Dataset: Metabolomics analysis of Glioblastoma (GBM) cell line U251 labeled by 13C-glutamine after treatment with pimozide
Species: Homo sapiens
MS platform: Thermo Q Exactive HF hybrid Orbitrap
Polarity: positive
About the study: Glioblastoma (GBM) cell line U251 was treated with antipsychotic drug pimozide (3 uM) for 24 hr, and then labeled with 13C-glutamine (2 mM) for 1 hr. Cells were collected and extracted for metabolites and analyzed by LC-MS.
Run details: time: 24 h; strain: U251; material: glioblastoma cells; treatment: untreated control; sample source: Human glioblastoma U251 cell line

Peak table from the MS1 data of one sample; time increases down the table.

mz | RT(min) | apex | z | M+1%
138.995 | 22.49 | 3.6e5 | - | -
87.004 | 22.50 | 2.3e5 | - | -
154.990 | 22.52 | 5.4e5 | - | -
99.014 | 22.52 | 3.2e5 | - | -
74.096 | 22.52 | 2.4e5 | - | -
69.045 | 22.55 | 2.6e5 | - | -
110.020 | 22.59 | 9.0e5 | - | -
89.507 | 22.59 | 1.8e5 | - | -
183.988 | 22.61 | 2.5e5 | - | -
318.906 | 22.61 | 1.7e5 | - | -
74.096 | 22.61 | 2.4e5 | - | -
69.045 | 22.62 | 2.5e5 | - | -
173.961 | 22.63 | 1.8e5 | - | -
153.979 | 22.65 | 8.2e5 | - | -
191.971 | 22.65 | 3.1e5 | - | -
87.004 | 22.66 | 2.7e5 | - | -
114.947 | 22.66 | 2.1e5 | - | -
172.977 | 22.67 | 6.8e5 | - | -
319.914 | 22.67 | 1.5e5 | - | -
301.904 | 22.67 | 3.2e5 | - | -
180.989 | 22.67 | 2.7e5 | - | -
195.005 | 22.68 | 3.8e5 | 1 | 3
156.978 | 22.69 | 5.3e5 | - | -
305.899 | 22.70 | 1.8e5 | - | -
332.922 | 22.70 | 2.0e5 | - | -
69.045 | 22.72 | 2.7e5 | - | -
111.968 | 22.73 | 2.1e5 | - | -
72.937 | 22.73 | 1.7e5 | - | -
171.989 | 22.73 | 2.8e5 | - | -
315.919 | 22.73 | 1.6e5 | - | -
111.984 | 22.74 | 3.1e5 | - | -
97.969 | 22.74 | 1.0e6 | 1 | 1
287.888 | 22.74 | 2.8e5 | - | -
139.963 | 22.74 | 2.8e5 | 1 | 6
174.988 | 22.74 | 2.1e5 | - | -
190.987 | 22.75 | 1.8e5 | - | -
131.974 | 22.77 | 3.5e5 | - | -
97.514 | 22.77 | 3.2e5 | - | -
158.961 | 22.78 | 1.6e5 | - | -
69.045 | 22.79 | 2.7e5 | - | -
132.958 | 22.79 | 4.3e5 | - | -
87.004 | 22.79 | 2.3e5 | - | -
69.045 | 22.80 | 2.4e5 | - | -
84.081 | 22.97 | 2.8e5 | - | -
69.045 | 22.98 | 2.9e5 | - | -
99.014 | 23.14 | 1.5e5 | - | -
84.081 | 23.24 | 2.1e5 | - | -
84.081 | 23.25 | 2.2e5 | - | -
84.081 | 23.34 | 2.7e5 | - | -
74.096 | 23.44 | 2.3e5 | - | -
74.096 | 23.50 | 2.3e5 | - | -
74.096 | 23.65 | 2.3e5 | - | -
74.096 | 23.70 | 2.3e5 | - | -
74.096 | 23.83 | 2.4e5 | - | -
74.096 | 23.91 | 2.3e5 | - | -
74.096 | 24.08 | 2.4e5 | - | -
74.096 | 24.17 | 2.4e5 | - | -
74.096 | 24.84 | 2.5e5 | - | -
